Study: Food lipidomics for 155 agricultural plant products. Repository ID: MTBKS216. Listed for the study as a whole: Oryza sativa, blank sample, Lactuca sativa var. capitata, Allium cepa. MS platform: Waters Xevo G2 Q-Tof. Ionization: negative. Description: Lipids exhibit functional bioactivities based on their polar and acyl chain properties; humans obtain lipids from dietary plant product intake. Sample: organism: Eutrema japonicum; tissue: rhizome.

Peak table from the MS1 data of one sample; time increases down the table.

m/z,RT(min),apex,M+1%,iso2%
221.844,9.79,3.5e2,-,-
164.891,9.80,2.7e2,-,-
101.934,9.80,1.7e2,-,-
134.037,9.80,1.6e2,-,-
160.845,9.80,1.6e2,-,-
322.721,9.80,2.7e2,-,-
121.036,9.80,1.9e2,-,-
136.053,9.80,1.4e2,-,-
671.476,9.81,3.5e2,-,-
187.942,9.81,3.3e2,-,-
670.450,9.81,3.9e2,-,-
299.199,9.82,4.6e2,-,-
430.623,9.82,1.3e2,-,-
130.040,9.82,2.3e2,-,-
107.022,9.82,1.8e2,-,-
243.896,9.82,1.7e2,-,-
110.039,9.82,1.5e2,-,-
109.040,9.84,4.7e2,-,-
142.884,9.84,3.6e2,-,-
219.846,9.84,3.6e2,-,-
124.054,9.84,1.8e2,-,-
195.812,9.85,5.0e2,-,-
197.805,9.85,4.7e2,-,-
187.942,9.85,3.5e2,-,-
119.945,9.85,1.2e2,-,-
130.043,9.85,4.4e2,-,-
691.452,9.86,3.5e2,-,-
698.491,9.87,1.6e2,-,-
693.444,9.87,3.4e2,-,-
137.029,9.87,2.2e2,-,-
121.042,9.87,2.0e2,-,-
148.048,9.87,1.7e2,-,-
243.890,9.87,1.6e2,-,-
320.714,9.88,3.8e2,-,-
123.058,9.88,1.8e2,-,-
180.868,9.89,1.4e2,-,-
669.456,9.89,4.1e2,-,-
197.811,9.91,4.3e2,-,-
148.050,9.91,1.6e2,-,-
136.051,9.91,1.2e2,-,-
485.291,9.92,1.5e2,-,-
691.432,9.93,1.8e2,-,-
148.055,9.93,1.5e2,-,-
106.041,9.93,1.4e2,-,-
142.881,9.93,1.9e2,-,-
109.043,9.94,4.4e2,-,-
110.041,9.94,2.1e2,-,-
322.722,9.95,3.3e2,-,-
195.810,9.95,3.9e2,-,-
107.023,9.95,2.7e2,-,-
199.804,9.95,2.1e2,-,-
144.921,9.96,3.0e2,-,-
144.881,9.96,5.0e2,-,-
219.842,9.96,3.4e2,-,-
136.049,9.96,1.7e2,-,-
671.471,9.97,4.5e2,-,-
162.891,9.97,4.6e2,-,-
148.051,9.97,1.3e2,-,-
1053.953,9.98,2.6e2,-,-
146.965,9.98,4.1e2,-,-
160.843,9.99,1.6e2,-,-
257.820,9.99,1.4e2,-,-
106.040,9.99,1.3e2,-,-
286.752,9.99,1.2e2,-,-
758.464,10.00,1.7e2,-,-
159.979,10.01,1.8e2,-,-
201.960,10.01,1.4e2,-,-
299.203,10.02,5.8e2,-,-
696.472,10.02,2.3e2,-,-
671.464,10.03,3.8e2,-,-
146.967,10.03,2.8e2,-,-
123.059,10.03,1.3e2,-,-
320.715,10.03,4.4e2,-,-
300.203,10.03,2.2e2,-,-
485.287,10.03,2.0e2,-,-
182.839,10.03,1.8e2,-,-
109.040,10.04,5.5e2,-,-
187.943,10.04,2.0e2,-,-
219.844,10.04,4.0e2,-,-
754.435,10.05,1.6e2,-,-
157.929,10.05,1.2e2,-,-
669.462,10.06,3.9e2,-,-
693.447,10.06,2.7e2,-,-
695.467,10.06,3.2e2,-,-
322.714,10.07,3.8e2,-,-
318.715,10.07,2.0e2,-,-
243.901,10.07,2.8e2,-,-
699.504,10.07,1.2e2,-,-
671.461,10.08,1.8e2,-,-
121.040,10.08,1.5e2,-,-
485.285,10.09,2.2e2,-,-
148.052,10.09,1.4e2,-,-
430.636,10.10,1.7e2,-,-
691.436,10.10,1.3e2,-,-
182.837,10.11,1.4e2,-,-
245.946,10.12,2.1e2,-,-
201.948,10.12,1.6e2,-,-
243.953,10.12,1.3e2,-,-
134.893,10.12,1.3e2,-,-
255.819,10.13,2.4e2,-,-
159.984,10.13,1.4e2,-,-
243.902,10.14,4.0e2,-,-
195.816,10.14,1.7e2,-,-
669.446,10.14,3.7e2,-,-
124.054,10.15,1.3e2,-,-
197.809,10.16,4.3e2,-,-
318.720,10.16,2.4e2,-,-
142.883,10.16,5.1e2,-,-
109.042,10.16,3.4e2,-,-
106.041,10.16,1.9e2,-,-
255.825,10.16,2.0e2,-,-
257.822,10.16,1.8e2,-,-
162.896,10.17,2.4e2,-,-
144.881,10.18,3.6e2,-,-
137.027,10.18,1.7e2,-,-
134.040,10.18,1.6e2,-,-
697.497,10.18,2.0e2,-,-
697.468,10.18,1.4e2,-,-
142.881,10.19,3.8e2,-,-
136.052,10.20,3.3e2,-,-
160.898,10.20,1.2e2,-,-
320.717,10.20,4.0e2,-,-
671.466,10.20,2.1e2,-,-
130.039,10.20,1.8e2,-,-
319.228,10.21,1.6e2,-,-
695.462,10.21,3.5e2,-,-
159.894,10.21,1.7e2,-,-
146.968,10.22,4.0e2,-,-
754.432,10.22,1.7e2,-,-
243.947,10.23,1.7e2,-,-
134.034,10.23,1.7e2,-,-
142.886,10.24,2.6e2,-,-
123.059,10.24,1.6e2,-,-
187.937,10.25,2.4e2,-,-
221.845,10.26,2.5e2,-,-
197.807,10.26,3.5e2,-,-
159.977,10.26,1.2e2,-,-
195.807,10.27,4.9e2,-,-
148.055,10.27,1.6e2,-,-
221.850,10.28,3.2e2,-,-
134.035,10.28,1.8e2,-,-
142.882,10.29,3.0e2,-,-
101.932,10.29,1.6e2,-,-
136.048,10.29,1.4e2,-,-
221.842,10.30,1.6e2,-,-
197.806,10.30,5.5e2,-,-
162.838,10.30,2.9e2,-,-
671.468,10.30,2.4e2,-,-
199.804,10.30,1.9e2,-,-
187.944,10.30,1.7e2,-,-
107.023,10.30,1.3e2,-,-
123.056,10.31,2.8e2,-,-
669.449,10.32,4.0e2,-,-
144.877,10.32,3.1e2,-,-
324.709,10.32,3.1e2,-,-
146.965,10.32,4.0e2,-,-
255.823,10.32,2.2e2,-,-
120.056,10.33,1.6e2,-,-
144.924,10.33,1.6e2,-,-
299.205,10.33,5.4e2,16,-
146.879,10.33,1.7e2,-,-
101.934,10.34,2.3e2,-,-
187.940,10.35,2.7e2,-,-
300.203,10.35,1.6e2,-,-
324.715,10.35,2.2e2,-,-
691.433,10.35,2.0e2,-,-
123.056,10.36,1.5e2,-,-
159.974,10.36,1.2e2,-,-
322.714,10.36,4.5e2,-,-
219.847,10.36,4.4e2,-,-
671.470,10.36,2.2e2,-,-
698.466,10.37,1.4e2,-,-
124.051,10.37,1.4e2,-,-
109.043,10.37,5.2e2,-,-
696.469,10.38,1.6e2,-,-
231.935,10.38,1.2e2,-,-
320.715,10.39,2.8e2,-,-
106.040,10.39,1.6e2,-,-
162.838,10.39,1.4e2,-,-
255.826,10.39,3.2e2,-,-
430.631,10.39,1.6e2,-,-
695.477,10.39,3.2e2,-,-
142.881,10.40,2.3e2,-,-
344.184,10.40,1.6e2,-,-
219.847,10.41,2.6e2,-,-
102.933,10.41,2.0e2,-,-
199.801,10.41,1.6e2,-,-
265.148,10.42,1.6e2,-,-
162.893,10.42,2.0e2,-,-
300.211,10.43,2.0e2,-,-
318.716,10.43,1.7e2,-,-
148.054,10.44,3.6e2,-,-
121.039,10.44,1.2e2,-,-
695.470,10.44,3.2e2,-,-
199.806,10.45,2.5e2,-,-
101.934,10.45,2.0e2,-,-
694.444,10.46,1.2e2,-,-
320.715,10.47,3.6e2,-,-
146.965,10.47,5.3e2,-,-
697.482,10.47,3.3e2,-,-
195.814,10.47,2.7e2,-,-
691.429,10.47,2.6e2,-,-
144.882,10.48,4.6e2,-,-
319.232,10.48,1.9e2,-,-
300.206,10.49,2.3e2,-,-
199.804,10.49,1.8e2,-,-
201.960,10.49,1.3e2,-,-
255.819,10.49,1.8e2,-,-
492.112,10.49,1.7e2,-,-
127.051,10.50,1.5e2,-,-
162.897,10.50,1.5e2,-,-
669.461,10.52,2.1e2,-,-
107.023,10.52,2.1e2,-,-
696.480,10.52,1.9e2,-,-
324.713,10.52,1.5e2,-,-
697.461,10.52,2.6e2,-,-
200.951,10.52,1.7e2,-,-
142.883,10.53,3.6e2,-,-
146.964,10.53,3.2e2,-,-
201.953,10.53,2.8e2,-,-
106.041,10.53,1.4e2,-,-
197.805,10.53,3.8e2,-,-
144.878,10.53,3.2e2,-,-
125.036,10.54,1.3e2,-,-
180.859,10.54,3.9e2,-,-
159.974,10.54,1.4e2,-,-
430.637,10.54,1.3e2,-,-
322.713,10.55,4.3e2,-,-
148.050,10.55,1.8e2,-,-
695.470,10.56,2.5e2,-,-
123.057,10.56,2.3e2,-,-
263.895,10.56,2.7e2,-,-
219.843,10.57,2.4e2,-,-
1124.024,10.57,1.8e2,-,-
204.928,10.57,1.5e2,-,-
195.809,10.57,2.8e2,-,-
669.449,10.57,2.6e2,-,-
162.890,10.57,2.2e2,-,-
199.806,10.57,1.9e2,-,-
201.961,10.57,1.7e2,-,-
219.848,10.58,3.3e2,-,-
144.884,10.58,2.6e2,-,-
697.479,10.59,5.2e2,-,-
139.001,10.59,2.0e2,-,-
119.023,10.59,1.9e2,-,-
318.726,10.59,1.2e2,-,-
158.978,10.59,4.9e2,-,-
1121.995,10.59,2.4e2,79,-
134.036,10.59,2.1e2,-,-
142.882,10.59,3.3e2,-,-
695.456,10.59,3.1e2,-,-
322.718,10.61,2.0e2,-,-
320.717,10.61,3.2e2,-,-
142.875,10.62,2.4e2,-,-
131.034,10.62,3.1e2,-,-
693.447,10.62,2.6e2,-,-
130.044,10.62,1.9e2,-,-
136.051,10.62,1.3e2,-,-
195.815,10.63,5.1e2,-,-
197.810,10.63,5.1e2,-,-
137.035,10.63,1.9e2,-,-
299.204,10.64,4.0e2,-,-
322.713,10.64,3.6e2,-,-
106.041,10.64,2.7e2,-,-
159.977,10.64,2.3e2,-,-
127.052,10.64,1.6e2,-,-
255.827,10.64,1.8e2,-,-
494.109,10.64,1.6e2,-,-
157.932,10.64,1.5e2,-,-
219.847,10.65,2.6e2,-,-
187.940,10.65,1.4e2,-,-
199.805,10.66,1.8e2,-,-
286.756,10.66,1.7e2,-,-
119.945,10.66,1.6e2,-,-
134.036,10.66,1.2e2,-,-
344.198,10.66,2.5e2,-,-
492.113,10.66,1.9e2,-,-
158.973,10.66,5.6e2,-,-
671.479,10.66,2.4e2,-,-
695.455,10.67,3.7e2,-,-
187.945,10.67,1.9e2,-,-
162.841,10.68,2.3e2,-,-
324.715,10.68,1.8e2,-,-
124.051,10.68,1.3e2,-,-
669.445,10.69,3.0e2,-,-
139.007,10.69,1.6e2,-,-
299.203,10.70,5.4e2,-,-
200.864,10.70,2.2e2,-,-
187.940,10.70,1.5e2,-,-
671.463,10.71,2.4e2,-,-
696.482,10.71,1.3e2,-,-
144.884,10.71,3.0e2,-,-
107.025,10.71,3.0e2,-,-
146.882,10.71,1.8e2,-,-
320.720,10.72,5.0e2,-,-
319.224,10.72,2.2e2,-,-
134.035,10.72,1.3e2,-,-
146.969,10.73,3.9e2,-,-
219.844,10.73,3.7e2,-,-
261.901,10.73,1.2e2,-,-
137.033,10.74,1.5e2,-,-
121.041,10.74,1.2e2,-,-
109.040,10.76,4.8e2,-,-
669.445,10.76,3.1e2,-,-
144.886,10.76,4.0e2,-,-
324.708,10.76,1.3e2,-,-
697.489,10.77,2.2e2,-,-
324.723,10.77,1.8e2,-,-
216.889,10.77,1.5e2,-,-
243.953,10.77,2.0e2,-,-
485.281,10.78,2.8e2,-,-
693.449,10.78,2.8e2,-,-
320.718,10.78,3.9e2,-,-
219.848,10.78,5.2e2,-,-
101.936,10.78,1.8e2,-,-
187.944,10.79,4.5e2,-,-
221.843,10.79,2.8e2,-,-
182.839,10.79,2.0e2,-,-
231.934,10.81,1.8e2,-,-
127.052,10.81,1.5e2,-,-
195.813,10.81,4.5e2,-,-
758.461,10.81,1.2e2,-,-
322.713,10.81,5.2e2,-,-
492.112,10.83,2.6e2,-,-
671.471,10.83,2.1e2,-,-
146.966,10.83,5.2e2,-,-
485.278,10.83,1.9e2,-,-
137.035,10.84,2.2e2,-,-
324.711,10.84,1.8e2,-,-
300.212,10.84,1.6e2,-,-
669.437,10.84,1.5e2,-,-
144.923,10.84,1.2e2,-,-
142.884,10.84,2.6e2,-,-
187.946,10.84,1.9e2,-,-
322.718,10.85,3.5e2,-,-
124.050,10.85,1.6e2,-,-
243.897,10.85,2.8e2,-,-
101.936,10.85,1.8e2,-,-
197.808,10.86,3.3e2,-,-
162.839,10.86,1.5e2,-,-
344.183,10.86,1.4e2,-,-
693.451,10.86,1.4e2,-,-
695.471,10.86,3.9e2,-,-
119.950,10.87,2.7e2,-,-
216.883,10.87,2.0e2,-,-
671.462,10.88,2.6e2,-,-
344.192,10.88,2.4e2,-,-
226.897,10.88,1.4e2,-,-
261.891,10.89,1.3e2,-,-
231.940,10.90,1.8e2,-,-
144.883,10.90,3.8e2,-,-
320.718,10.90,3.0e2,-,-
324.705,10.90,1.7e2,-,-
255.822,10.91,1.7e2,-,-
144.881,10.91,4.1e2,-,-
697.480,10.92,2.0e2,-,-
142.882,10.92,3.6e2,-,-
243.956,10.92,1.3e2,-,-
197.805,10.93,4.6e2,-,-
162.897,10.93,1.4e2,-,-
138.021,10.93,1.4e2,-,-
696.463,10.93,1.8e2,-,-
324.716,10.93,1.6e2,-,-
182.840,10.93,1.5e2,-,-
669.442,10.94,2.7e2,-,-
231.930,10.94,1.5e2,-,-
199.806,10.95,1.7e2,-,-
195.814,10.95,2.6e2,-,-
243.904,10.97,3.6e2,-,-
697.462,10.97,1.6e2,-,-
320.721,10.97,2.9e2,-,-
201.958,10.97,1.9e2,-,-
139.008,10.98,1.6e2,-,-
124.050,10.99,2.6e2,-,-
756.439,10.99,2.4e2,-,-
318.723,10.99,2.3e2,-,-
137.009,10.99,2.3e2,-,-
195.810,10.99,2.6e2,-,-
691.432,10.99,2.2e2,-,-
106.042,10.99,2.0e2,-,-
144.884,11.00,3.6e2,-,-
494.109,11.00,1.7e2,-,-
696.463,11.01,3.9e2,-,-
693.447,11.01,2.6e2,-,-
107.023,11.01,2.1e2,-,-
119.945,11.02,2.2e2,-,-
199.810,11.02,2.6e2,-,-
669.457,11.03,2.2e2,-,-
485.279,11.03,1.7e2,-,-
124.053,11.03,1.6e2,-,-
243.952,11.04,2.2e2,-,-
299.195,11.04,3.2e2,-,-
197.809,11.05,3.6e2,-,-
106.043,11.05,3.4e2,-,-
671.465,11.05,3.0e2,-,-
240.870,11.05,1.4e2,-,-
146.966,11.05,5.1e2,-,-
127.050,11.05,1.3e2,-,-
221.841,11.06,2.0e2,-,-
209.950,11.06,1.3e2,-,-
